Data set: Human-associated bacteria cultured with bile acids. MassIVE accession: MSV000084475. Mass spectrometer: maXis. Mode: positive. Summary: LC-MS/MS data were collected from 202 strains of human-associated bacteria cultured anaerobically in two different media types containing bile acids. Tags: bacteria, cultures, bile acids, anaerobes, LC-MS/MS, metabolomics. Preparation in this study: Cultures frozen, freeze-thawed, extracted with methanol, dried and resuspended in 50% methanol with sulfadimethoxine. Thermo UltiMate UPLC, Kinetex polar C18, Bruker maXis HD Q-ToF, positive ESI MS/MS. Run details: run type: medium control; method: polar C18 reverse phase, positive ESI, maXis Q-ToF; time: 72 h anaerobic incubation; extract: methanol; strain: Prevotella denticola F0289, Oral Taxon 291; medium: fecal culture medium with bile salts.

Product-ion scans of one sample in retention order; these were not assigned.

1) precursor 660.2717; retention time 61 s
No.;Ion m/z;relative abundance
1;86.0618;4
2;97.0278;13
3;112.0511;4
4;131.0608;5
5;133.0516;10
6;152.0551;5
7;182.1160;6
8;200.1299;19
9;210.1197;5
10;211.0608;7
11;216.1174;5
12;218.1379;9
13;228.1240;14
14;246.1341;100
15;247.1361;8
16;264.1439;11
17;378.1724;5
18;435.0510;4
19;510.2160;5
20;614.2502;5
21;642.8311;4
22;643.2496;4

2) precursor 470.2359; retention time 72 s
No.;Ion m/z;relative abundance
1;86.0612;43
2;112.0509;33
3;127.0846;37
4;129.1016;34
5;141.1034;37
6;152.0570;86
7;169.0997;100
8;175.1087;30
9;187.1061;37
10;189.0878;59
11;197.1018;45
12;214.1291;87
13;227.1211;32
14;233.0897;34
15;252.1336;67
16;294.0308;41
17;318.1795;31
18;361.6833;42
19;370.1407;33
20;388.2032;38
21;427.2442;58
22;455.2437;44

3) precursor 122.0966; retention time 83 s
No.;Ion m/z;relative abundance
1;77.0390;41
2;78.9874;6
3;79.0546;51
4;79.9820;5
5;81.0325;5
6;91.0527;17
7;95.0494;16
8;103.0536;42
9;105.0454;10
10;105.0712;100

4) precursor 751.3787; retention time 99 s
No.;Ion m/z;relative abundance
1;112.0533;18
2;138.0551;13
3;251.0820;12
4;283.1033;12
5;283.1393;13
6;288.0541;13
7;301.1859;15
8;315.1301;16
9;324.0358;11
10;368.0185;12
11;451.1956;17
12;465.7076;13
13;469.2787;12
14;476.9776;14
15;488.5214;13
16;540.4082;11
17;546.2065;12
18;552.0856;12
19;599.6367;13
20;622.0414;18
21;729.9493;11
22;751.3786;100

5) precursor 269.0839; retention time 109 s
No.;Ion m/z;relative abundance
1;86.0963;3
2;98.0613;5
3;110.0679;3
4;113.1043;4
5;120.0803;2
6;129.1077;2
7;138.1270;4
8;141.1027;4
9;142.1066;2
10;166.1195;3
11;183.1497;31
12;184.1509;5
13;210.1660;3
14;211.1438;100
15;212.1482;10
16;228.1726;4
17;253.1675;7

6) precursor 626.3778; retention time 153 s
No.;Ion m/z;relative abundance
1;84.0809;3
2;86.0964;2
3;129.1025;21
4;130.1041;5
5;136.0758;2
6;155.0788;2
7;230.1501;14
8;256.1677;6
9;270.1854;2
10;311.2063;9
11;329.2153;15
12;330.2294;3
13;369.2470;3
14;399.2181;2
15;414.3011;2
16;440.1347;3
17;442.3025;7
18;541.0124;7
19;622.0320;3
20;623.0315;100
21;624.0334;27
22;626.3763;5

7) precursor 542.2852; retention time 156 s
No.;Ion m/z;relative abundance
1;86.0959;33
2;110.0715;35
3;127.0877;42
4;129.0670;22
5;136.0785;23
6;148.0616;23
7;155.0819;71
8;156.0842;21
9;213.1231;28
10;229.1546;48
11;263.1396;100
12;284.1241;71
13;320.1610;33
14;340.1700;19
15;393.2071;19
16;397.2093;21
17;438.1955;19
18;496.2767;24
19;510.2462;26
20;539.1797;24
21;540.1920;65
22;540.2999;21

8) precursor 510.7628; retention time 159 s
No.;Ion m/z;relative abundance
1;84.0805;18
2;146.0603;14
3;149.0166;10
4;155.0814;13
5;159.0840;25
6;183.1557;11
7;185.1563;9
8;186.1229;14
9;188.0701;100
10;189.0729;11
11;197.1291;18
12;205.0940;30
13;206.1049;15
14;227.1770;9
15;295.1609;10
16;313.1928;12
17;318.1753;11
18;338.1795;14
19;395.2438;11
20;399.2301;10
21;445.2649;10
22;458.6781;9

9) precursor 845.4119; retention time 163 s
No.;Ion m/z;relative abundance
1;159.0914;7
2;183.1489;39
3;184.1508;5
4;205.1001;5
5;211.1448;42
6;229.1556;4
7;268.1662;7
8;318.1815;11
9;355.2045;4
10;415.2320;63
11;416.2387;12
12;484.2384;5
13;546.2696;5
14;638.2931;6
15;668.8521;4
16;677.8286;6
17;729.8723;8
18;734.8535;4
19;743.3712;8
20;743.8714;9
21;837.4102;4
22;845.4092;100

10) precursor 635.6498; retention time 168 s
No.;Ion m/z;relative abundance
1;86.0976;96
2;102.0550;20
3;120.0820;61
4;155.0807;30
5;169.0997;25
6;186.1255;21
7;219.1485;35
8;256.1335;21
9;284.1260;90
10;300.1498;33
11;311.1719;32
12;329.1772;20
13;390.2215;75
14;397.2122;100
15;399.2407;20
16;404.2135;22
17;442.7210;28
18;443.2277;22
19;468.2936;23
20;496.2802;32
21;528.2740;21
22;625.3018;20

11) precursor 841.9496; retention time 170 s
No.;Ion m/z;relative abundance
1;120.0788;15
2;147.0764;10
3;171.0753;12
4;173.0941;14
5;183.1497;14
6;211.1443;16
7;267.1245;10
8;337.1888;24
9;365.1811;19
10;394.2113;17
11;415.2306;10
12;422.2042;100
13;507.2939;13
14;532.1331;11
15;535.2842;80
16;536.2953;28
17;537.3013;33
18;574.8058;25
19;575.3201;11
20;689.0842;11
21;758.2064;11
22;758.3428;10

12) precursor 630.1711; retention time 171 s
No.;Ion m/z;relative abundance
1;84.0401;7
2;84.0796;6
3;85.0322;10
4;86.0987;10
5;129.0561;10
6;153.0181;13
7;177.0569;7
8;219.0162;8
9;229.1557;7
10;302.1415;8
11;303.0855;100
12;304.0883;27
13;325.0720;29
14;331.0981;67
15;332.0977;7
16;341.0243;7
17;401.0699;9
18;476.1189;40
19;483.1107;24
20;487.1116;8
21;503.0814;13
22;521.0975;9

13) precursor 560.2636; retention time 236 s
No.;Ion m/z;relative abundance
1;125.9895;2
2;155.0969;2
3;220.9478;1
4;225.0081;2
5;227.1159;2
6;244.0183;4
7;251.0884;2
8;319.2393;2
9;356.9982;2
10;371.9088;2
11;426.0537;2
12;468.0129;2
13;485.3359;2
14;486.2510;2
15;487.2368;2
16;522.2505;2
17;540.1896;2
18;542.2491;2
19;545.2686;2
20;556.2458;3
21;557.2471;4
22;560.2618;100

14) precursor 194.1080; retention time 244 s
No.;Ion m/z;relative abundance
1;81.0711;7
2;84.9587;5
3;91.0550;5
4;95.0528;10
5;96.9466;7
6;105.0416;5
7;107.0493;58
8;110.9217;5
9;112.0860;4
10;114.9191;5
11;131.0834;7
12;134.0180;8
13;135.0436;100
14;137.0016;6
15;150.1026;4
16;152.9333;6
17;160.9525;5
18;170.9797;7

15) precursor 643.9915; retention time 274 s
No.;Ion m/z;relative abundance
1;140.0627;50
2;172.9435;55
3;179.0707;57
4;226.1149;41
5;247.1180;34
6;253.8643;72
7;292.0995;50
8;350.9016;53
9;370.2085;64
10;382.8659;53
11;386.8650;62
12;424.8621;100
13;434.8558;36
14;459.7532;47
15;484.8186;34
16;526.7968;70
17;532.2154;86
18;539.7933;66
19;553.2468;42
20;555.1999;59
21;579.8527;55
22;602.0125;45

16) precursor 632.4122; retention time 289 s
No.;Ion m/z;relative abundance
1;245.1539;3
2;337.2524;3
3;355.2637;100
4;356.2664;33
5;357.2672;4
6;373.2741;22
7;374.2788;6
8;410.2531;3
9;419.2631;3
10;428.2713;2
11;429.2303;2
12;431.2766;19
13;432.2827;7
14;447.2403;15
15;448.2405;4
16;465.2531;21
17;466.2518;7
18;467.2546;2
19;483.2613;5
20;484.2687;2

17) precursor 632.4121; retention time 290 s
No.;Ion m/z;relative abundance
1;159.1171;3
2;161.1318;2
3;337.2478;3
4;355.2630;100
5;356.2661;29
6;357.2678;2
7;373.2738;25
8;374.2771;6
9;419.2624;3
10;428.2679;2
11;431.2752;21
12;432.2820;4
13;447.2417;16
14;448.2458;6
15;449.2859;2
16;465.2519;25
17;466.2550;7
18;483.2612;6

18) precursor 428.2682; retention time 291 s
No.;Ion m/z;relative abundance
1;133.1006;3
2;145.1014;3
3;147.1175;5
4;159.1163;3
5;161.1324;3
6;213.1632;3
7;227.1788;4
8;245.1544;6
9;247.1684;2
10;273.1849;2
11;337.2520;2
12;355.2627;100
13;356.2653;30
14;357.2718;5
15;373.2728;4
16;393.2103;4
17;411.2232;9
18;412.2205;3

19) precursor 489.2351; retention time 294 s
No.;Ion m/z;relative abundance
1;80.9484;28
2;90.9756;9
3;107.0804;9
4;218.9132;10
5;379.1946;10
6;393.2091;17
7;411.2240;40
8;411.6926;10
9;415.2213;11
10;429.2297;24
11;429.7449;10
12;431.2790;50
13;433.2462;16
14;435.2499;9
15;438.2465;9
16;447.2391;78
17;453.2535;54
18;454.2625;16
19;465.2563;100
20;466.2680;16
21;483.2540;29
22;489.2288;9

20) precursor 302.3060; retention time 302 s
No.;Ion m/z;relative abundance
1;85.1000;5
2;88.0735;9
3;102.0896;6
4;106.0875;25
5;114.9190;4
6;117.9960;6
7;157.0175;4
8;195.1160;4
9;204.9165;4
10;218.8810;7
11;284.2927;7
12;286.0547;3
13;302.3077;100

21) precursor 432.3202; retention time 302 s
No.;Ion m/z;relative abundance
1;90.9744;86
2;121.0983;45
3;133.0520;49
4;136.1251;59
5;138.0648;49
6;139.9982;43
7;158.0832;100
8;166.9419;80
9;189.1657;46
10;227.1797;69
11;229.1687;44
12;239.1880;59
13;241.9973;42
14;244.8979;42
15;259.0851;62
16;296.2513;59
17;304.8820;45
18;339.2735;79
19;351.8957;46
20;372.1479;43
21;414.2988;45
22;429.2630;74

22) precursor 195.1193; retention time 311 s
No.;Ion m/z;relative abundance
1;79.0564;8
2;84.9598;9
3;95.0684;7
4;107.0489;100
5;108.0501;17
6;115.0528;5
7;125.0686;7
8;135.0434;100
9;135.0895;6
10;135.1104;6
11;136.0912;9
12;137.0557;6
13;146.9923;8
14;150.0898;8
15;151.1197;5
16;156.9550;8
17;182.9558;11

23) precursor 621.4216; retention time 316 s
No.;Ion m/z;relative abundance
1;125.9913;7
2;270.9822;5
3;274.9308;7
4;289.9463;9
5;291.9392;7
6;309.9516;5
7;310.9352;5
8;331.9553;10
9;353.9521;5
10;393.9684;13
11;413.9766;18
12;415.9808;15
13;455.9840;21
14;457.9831;13
15;475.9916;17
16;477.9909;39
17;478.9824;6
18;540.0056;100
19;541.0004;11
20;558.0160;26
21;559.0146;5
22;621.4164;5

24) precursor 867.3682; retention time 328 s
No.;Ion m/z;relative abundance
1;86.1001;9
2;90.9761;10
3;110.0714;12
4;129.1037;7
5;211.1418;8
6;226.9479;12
7;247.1638;7
8;257.0753;7
9;267.1325;7
10;276.9153;8
11;286.1298;7
12;290.8768;7
13;357.1699;7
14;398.8897;10
15;407.1937;8
16;408.8678;8
17;412.1965;8
18;453.1680;100
19;454.1662;38
20;455.1718;18
21;574.3052;9
22;642.3221;7

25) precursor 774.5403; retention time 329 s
No.;Ion m/z;relative abundance
1;86.0947;10
2;130.0635;14
3;157.0841;27
4;158.9652;17
5;184.0723;14
6;205.0900;18
7;264.2693;13
8;266.9273;12
9;306.9290;11
10;326.1728;10
11;405.0961;10
12;432.8530;22
13;437.1904;100
14;438.2031;32
15;451.0325;9
16;480.9004;14
17;490.8408;10
18;556.3391;12
19;588.9747;10
20;613.9527;12
21;619.8998;16
22;664.7209;12

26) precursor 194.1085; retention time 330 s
No.;Ion m/z;relative abundance
1;84.9590;5
2;95.0481;12
3;107.0487;91
4;108.0503;5
5;110.0969;6
6;112.0761;4
7;112.1137;9
8;121.0333;5
9;125.9852;7
10;126.9738;6
11;132.9282;5
12;133.9944;5
13;135.0047;5
14;135.0426;100
15;136.0524;8
16;149.0578;5
17;150.0647;5
18;154.0714;6
19;179.1434;4
20;191.0000;6

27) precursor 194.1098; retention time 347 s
No.;Ion m/z;relative abundance
1;77.0365;7
2;105.0664;5
3;107.0490;63
4;128.9514;6
5;135.0437;100
6;135.0883;6
7;136.0472;9
8;137.0700;4
9;145.0661;6

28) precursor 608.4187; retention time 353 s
No.;Ion m/z;relative abundance
1;135.1206;3
2;147.1188;3
3;167.1060;3
4;243.2109;4
5;247.1697;4
6;261.1823;3
7;275.1963;4
8;339.2646;5
9;357.2777;100
10;358.2820;28
11;359.2838;4
12;394.2632;7
13;403.2678;6
14;412.2719;5
15;421.7807;3
16;431.2490;20
17;432.2417;5
18;449.2606;26
19;450.2628;7
20;467.2698;12
21;468.2727;5
22;608.4221;3

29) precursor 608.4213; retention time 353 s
No.;Ion m/z;relative abundance
1;147.1144;2
2;161.1302;3
3;221.1543;2
4;247.1671;4
5;249.1842;2
6;276.2057;3
7;321.2563;3
8;339.2679;3
9;357.2782;100
10;358.2825;24
11;359.2832;4
12;394.2612;3
13;403.2744;4
14;412.2755;3
15;421.2775;3
16;431.2448;18
17;432.2470;7
18;449.2591;19
19;450.2616;9
20;451.2643;2
21;467.2684;12
22;468.2685;2

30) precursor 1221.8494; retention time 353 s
No.;Ion m/z;relative abundance
1;357.2804;2
2;437.2638;54
3;438.2675;14
4;439.2710;3
5;823.5466;3
6;824.5428;14
7;825.5466;11
8;826.5515;3
9;827.5352;3
10;829.5569;100
11;830.5620;48
12;831.5640;15
13;832.5700;3

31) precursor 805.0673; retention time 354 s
No.;Ion m/z;relative abundance
1;357.2788;3
2;415.2816;100
3;416.2852;21
4;417.2871;3
5;433.2922;15
6;434.2957;4
7;608.4189;2

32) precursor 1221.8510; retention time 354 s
No.;Ion m/z;relative abundance
1;437.2642;55
2;438.2667;13
3;823.5364;5
4;824.5423;11
5;825.5466;16
6;826.5504;3
7;827.5354;2
8;829.5555;100
9;830.5591;54
10;831.5626;15
11;832.5758;2

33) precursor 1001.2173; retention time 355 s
No.;Ion m/z;relative abundance
1;357.2800;11
2;358.2819;5
3;599.4198;4
4;600.9326;2
5;608.4184;100
6;608.9212;58
7;609.4221;31
8;609.9257;9
9;610.4247;6
10;823.5317;5

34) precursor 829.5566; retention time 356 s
No.;Ion m/z;relative abundance
1;184.0754;11
2;415.2804;23
3;416.2875;3
4;433.2955;3
5;437.0906;2
6;437.1942;43
7;437.2638;100
8;438.1977;19
9;438.2658;37
10;439.1969;4
11;439.2597;3
12;455.2753;3
13;633.8995;4
14;757.5148;2
15;758.5043;2
16;825.5464;3
17;826.5519;2
18;827.5609;2
19;829.5548;28

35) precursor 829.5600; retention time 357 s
No.;Ion m/z;relative abundance
1;184.0736;6
2;415.2818;7
3;437.1962;18
4;437.2646;100
5;438.1982;6
6;438.2666;24
7;439.2668;3
8;455.2742;3
9;825.5424;2
10;829.5627;3

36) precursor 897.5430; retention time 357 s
No.;Ion m/z;relative abundance
1;90.9764;8
2;107.9656;11
3;120.0796;7
4;136.0823;10
5;152.1030;9
6;181.1962;9
7;197.1281;16
8;366.1419;8
9;437.2665;16
10;449.2577;10
11;481.2199;7
12;500.2558;10
13;501.2616;8
14;505.2463;24
15;633.3830;9
16;671.7339;9
17;832.1337;8
18;851.5368;100
19;852.5417;45
20;853.5378;14
21;854.5515;8
22;875.0109;8

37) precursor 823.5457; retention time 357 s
No.;Ion m/z;relative abundance
1;359.1514;9
2;374.1183;8
3;395.1377;11
4;415.2836;14
5;416.2802;8
6;431.2542;49
7;432.2676;17
8;435.1650;12
9;437.2630;77
10;438.1897;9
11;438.2647;15
12;441.2010;11
13;449.2563;66
14;450.2688;10
15;467.2712;36
16;481.2629;12
17;536.6450;9
18;591.3779;14
19;600.3879;9
20;627.3757;18
21;657.3720;8
22;823.5427;100

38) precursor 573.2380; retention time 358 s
No.;Ion m/z;relative abundance
1;159.1168;8
2;186.9455;6
3;239.2012;4
4;252.2668;6
5;332.0896;7
6;388.2229;6
7;399.0507;5
8;415.2711;5
9;419.2561;7
10;431.2447;8
11;437.0009;5
12;437.2647;100
13;438.2615;27
14;438.3232;6
15;439.2565;7
16;455.2034;5
17;468.2633;4
18;479.2469;4
19;506.2634;5
20;529.2004;7
21;529.2385;5
22;535.2536;4

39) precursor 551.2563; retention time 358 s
No.;Ion m/z;relative abundance
1;124.0801;6
2;157.0890;5
3;158.9618;7
4;163.1456;5
5;172.0947;6
6;194.9340;6
7;264.2687;4
8;323.1673;4
9;355.0849;5
10;384.1643;5
11;399.2484;5
12;400.9745;5
13;426.8960;5
14;431.2527;9
15;433.2087;6
16;433.2536;4
17;437.2647;100
18;438.2720;39
19;455.2767;11
20;460.7362;4
21;505.2471;12
22;548.3691;4

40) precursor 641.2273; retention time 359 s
No.;Ion m/z;relative abundance
1;172.9790;9
2;181.0855;7
3;256.9582;9
4;264.9336;11
5;415.2775;7
6;416.2856;7
7;434.2899;7
8;437.1877;9
9;437.2652;100
10;438.2759;19
11;469.1850;9
12;489.2708;10
13;505.2672;8
14;506.2528;8
15;515.2079;6
16;549.2701;7
17;553.2532;9
18;555.1666;6
19;573.2313;7
20;573.2646;9
21;611.2042;6
22;612.2126;7

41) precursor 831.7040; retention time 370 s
No.;Ion m/z;relative abundance
1;90.9755;11
2;133.9821;8
3;146.9810;9
4;158.9616;9
5;166.9405;8
6;184.0751;100
7;200.9580;8
8;216.9421;15
9;264.9339;7
10;266.2828;8
11;334.9618;8
12;352.9447;9
13;370.8301;8
14;378.9162;9
15;459.2098;10
16;463.8035;10
17;496.9697;9
18;515.2286;9
19;560.9327;7
20;649.6340;10
21;713.0414;7
22;741.9040;8

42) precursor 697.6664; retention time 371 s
No.;Ion m/z;relative abundance
1;90.9759;20
2;123.1182;9
3;158.9967;7
4;168.0654;9
5;184.0729;9
6;226.9534;21
7;252.2696;7
8;288.9115;8
9;300.9474;9
10;310.9115;9
11;341.9110;7
12;348.9024;7
13;360.3226;100
14;416.8901;8
15;422.1597;9
16;430.8385;8
17;430.9869;10
18;436.8922;8
19;459.2488;8
20;502.8741;8
21;560.6179;7
22;685.5281;8

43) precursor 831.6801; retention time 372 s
No.;Ion m/z;relative abundance
1;86.0988;7
2;90.9786;13
3;97.0628;7
4;104.1056;7
5;109.0997;7
6;126.0534;7
7;158.9654;9
8;164.9926;5
9;169.9226;7
10;184.0731;100
11;219.9245;5
12;232.9822;7
13;252.9521;5
14;304.9055;7
15;352.9138;23
16;435.2029;6
17;439.0639;7
18;471.2531;5
19;495.0164;7
20;520.3343;6
21;558.8615;7
22;829.0406;7

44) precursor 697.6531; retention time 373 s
No.;Ion m/z;relative abundance
1;90.9703;6
2;104.1027;7
3;191.1340;5
4;200.9528;9
5;226.9534;21
6;240.0256;4
7;263.2317;4
8;286.9557;5
9;288.9206;13
10;304.0670;4
11;326.8987;6
12;342.8660;6
13;352.1854;6
14;357.8922;5
15;360.3239;100
16;361.3279;12
17;362.3291;4
18;428.8228;5
19;430.8294;4
20;452.8849;6
21;502.8647;6
22;694.3151;4

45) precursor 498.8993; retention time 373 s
No.;Ion m/z;relative abundance
1;86.0952;15
2;90.9754;25
3;104.1071;22
4;107.9641;10
5;158.9623;61
6;160.9701;7
7;163.0048;11
8;166.9438;9
9;184.0740;100
10;185.0758;7
11;195.0000;10
12;217.9088;9
13;221.0515;9
14;226.9566;9
15;275.1353;8
16;286.8490;10
17;295.2549;7
18;304.9472;10
19;322.1575;9
20;324.8073;7
21;364.8790;7
22;437.2613;18

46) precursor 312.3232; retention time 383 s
No.;Ion m/z;relative abundance
1;83.0871;16
2;88.0680;5
3;105.0697;7
4;109.0985;4
5;111.0801;6
6;128.1113;12
7;156.0063;6
8;157.1407;10
9;222.9849;6
10;253.1416;10
11;268.2974;7
12;310.1644;7
13;310.1932;5
14;312.3258;100

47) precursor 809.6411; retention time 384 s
No.;Ion m/z;relative abundance
1;125.0022;18
2;128.9531;7
3;184.0729;100
4;184.9868;7
5;185.0773;6
6;200.9520;38
7;226.9522;30
8;307.1059;7
9;336.9288;12
10;358.8550;7
11;404.9279;7
12;467.0556;7
13;472.9153;8
14;507.3992;7
15;537.8759;7
16;540.8886;12
17;626.5910;10
18;627.5784;7
19;627.6131;11
20;750.5792;18
21;751.5331;8
22;809.6524;13

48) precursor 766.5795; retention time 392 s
No.;Ion m/z;relative abundance
1;104.1091;8
2;158.9623;23
3;184.0727;47
4;185.0842;8
5;200.9504;9
6;204.0877;10
7;216.9399;12
8;226.9519;40
9;231.0660;9
10;294.9365;13
11;310.3158;9
12;321.3174;12
13;360.3120;9
14;362.9305;15
15;430.8454;8
16;433.2838;9
17;498.8175;10
18;625.4849;9
19;629.0374;8
20;708.5051;9
21;763.6163;23
22;766.5801;100

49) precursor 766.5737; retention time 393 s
No.;Ion m/z;relative abundance
1;90.9761;15
2;135.1167;6
3;175.0360;6
4;184.0729;49
5;185.0718;6
6;185.8909;6
7;189.1637;8
8;200.9529;6
9;226.8755;7
10;226.9494;34
11;227.9560;10
12;231.1331;8
13;288.0107;8
14;357.2788;7
15;358.8549;6
16;361.3358;8
17;362.8646;7
18;378.3806;6
19;423.1734;6
20;514.8997;7
21;522.5297;6
22;766.5814;100

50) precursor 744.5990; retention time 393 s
No.;Ion m/z;relative abundance
1;184.0723;71
2;200.9542;47
3;252.2680;27
4;264.2673;100
5;264.9315;15
6;265.2702;12
7;282.2809;22
8;336.9268;41
9;404.9070;12
10;437.1981;16
11;534.5258;25
12;546.5216;54
13;547.5343;14
14;548.5366;13
15;562.7778;13
16;564.5328;37
17;565.5459;24
18;603.5343;15
19;683.4849;13
20;726.5920;13
21;742.5483;21
22;742.6190;12

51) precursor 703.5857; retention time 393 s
No.;Ion m/z;relative abundance
1;86.0963;6
2;125.1323;4
3;158.9635;22
4;160.9741;5
5;184.0724;100
6;185.0730;4
7;200.9481;4
8;225.1589;4
9;226.9486;29
10;227.9531;4
11;230.9633;4
12;241.0459;5
13;294.8634;6
14;341.0302;4
15;353.8349;4
16;361.3189;4
17;362.9264;4
18;365.1745;4
19;437.1908;5
20;483.3884;5
21;685.5562;4
22;701.6302;4

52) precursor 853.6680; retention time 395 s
No.;Ion m/z;relative abundance
1;86.0957;21
2;184.0741;34
3;200.9498;12
4;204.0859;21
5;226.9514;22
6;242.9392;16
7;310.9266;44
8;378.9140;33
9;404.9172;11
10;446.8722;14
11;446.9022;16
12;668.5775;12
13;669.6040;18
14;670.6045;41
15;670.6478;13
16;671.6150;19
17;792.5880;20
18;793.5922;14
19;794.6053;100
20;795.6072;48
21;796.5927;11
22;853.6771;48

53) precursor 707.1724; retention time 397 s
No.;Ion m/z;relative abundance
1;124.9998;10
2;140.0846;5
3;158.9625;8
4;184.0724;100
5;185.0786;22
6;200.9536;24
7;216.9265;6
8;228.9543;5
9;265.2722;10
10;346.7767;5
11;350.2433;5
12;362.9302;7
13;368.8823;6
14;387.0174;10
15;437.1988;7
16;536.5261;7
17;605.5695;5
18;672.4344;5
19;703.4605;6
20;704.4542;7
21;705.4957;5
22;707.1717;10

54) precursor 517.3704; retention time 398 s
No.;Ion m/z;relative abundance
1;82.0680;9
2;83.0846;9
3;121.0628;8
4;134.1103;14
5;179.0931;10
6;200.9892;9
7;227.1022;9
8;257.2681;14
9;264.2706;86
10;265.2677;10
11;265.9330;9
12;282.2610;12
13;284.2661;12
14;299.0569;9
15;309.1040;14
16;320.8655;10
17;343.2218;15
18;352.1316;11
19;359.2986;12
20;377.4006;10
21;508.2823;9
22;517.3708;100

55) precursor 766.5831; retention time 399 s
No.;Ion m/z;relative abundance
1;83.0609;5
2;86.0901;3
3;90.9781;8
4;124.1194;4
5;158.9644;13
6;182.8958;3
7;184.0725;44
8;185.0770;5
9;186.0764;3
10;200.9561;3
11;226.9509;22
12;264.2707;7
13;294.8628;6
14;411.3700;4
15;430.8531;5
16;430.9169;7
17;606.5653;3
18;630.5516;3
19;711.5306;3
20;763.6110;3
21;764.5696;4
22;766.5831;100

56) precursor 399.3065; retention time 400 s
No.;Ion m/z;relative abundance
1;103.0542;7
2;124.9980;7
3;184.8877;6
4;185.0577;4
5;196.0164;5
6;235.1432;5
7;264.2691;7
8;265.2762;5
9;276.1238;6
10;295.7193;10
11;295.8013;6
12;320.1327;9
13;333.0692;7
14;339.2859;4
15;379.3087;9
16;399.3090;100

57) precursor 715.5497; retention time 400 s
No.;Ion m/z;relative abundance
1;123.0713;7
2;158.9678;8
3;174.9531;16
4;184.0737;100
5;185.0779;7
6;264.2657;12
7;310.9229;8
8;343.2218;10
9;348.2849;16
10;349.1978;9
11;378.9152;16
12;444.7000;7
13;454.8895;7
14;466.8762;8
15;531.0778;8
16;574.5089;20
17;575.5123;15
18;576.5234;9
19;592.5372;8
20;672.4971;14
21;712.1568;8
22;715.5486;13

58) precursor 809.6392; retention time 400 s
No.;Ion m/z;relative abundance
1;124.9994;6
2;126.0761;4
3;146.9815;7
4;184.0726;100
5;185.0750;6
6;195.0107;5
7;200.9472;8
8;207.9993;10
9;329.2456;4
10;400.9007;4
11;472.9135;5
12;492.8643;4
13;586.5805;5
14;626.5807;26
15;627.5300;4
16;640.8482;5
17;748.5258;4
18;750.5699;15
19;751.5205;4
20;751.5569;6
21;752.5726;7
22;753.5585;4

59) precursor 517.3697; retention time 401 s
No.;Ion m/z;relative abundance
1;83.0608;13
2;107.0871;13
3;143.0200;12
4;182.1251;7
5;184.8871;8
6;200.9481;8
7;221.0728;9
8;241.0729;7
9;242.9223;7
10;252.2680;13
11;253.8822;12
12;254.0688;8
13;256.2577;7
14;264.2675;47
15;283.2860;8
16;370.3738;7
17;373.2272;8
18;401.1739;7
19;514.7965;6
20;517.3718;100

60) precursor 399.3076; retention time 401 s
No.;Ion m/z;relative abundance
1;82.9449;6
2;86.0987;14
3;124.9972;7
4;140.0310;7
5;184.0737;12
6;261.1166;6
7;272.1350;4
8;278.2811;8
9;287.1257;6
10;311.2867;9
11;312.2958;5
12;397.2823;6
13;399.3084;100
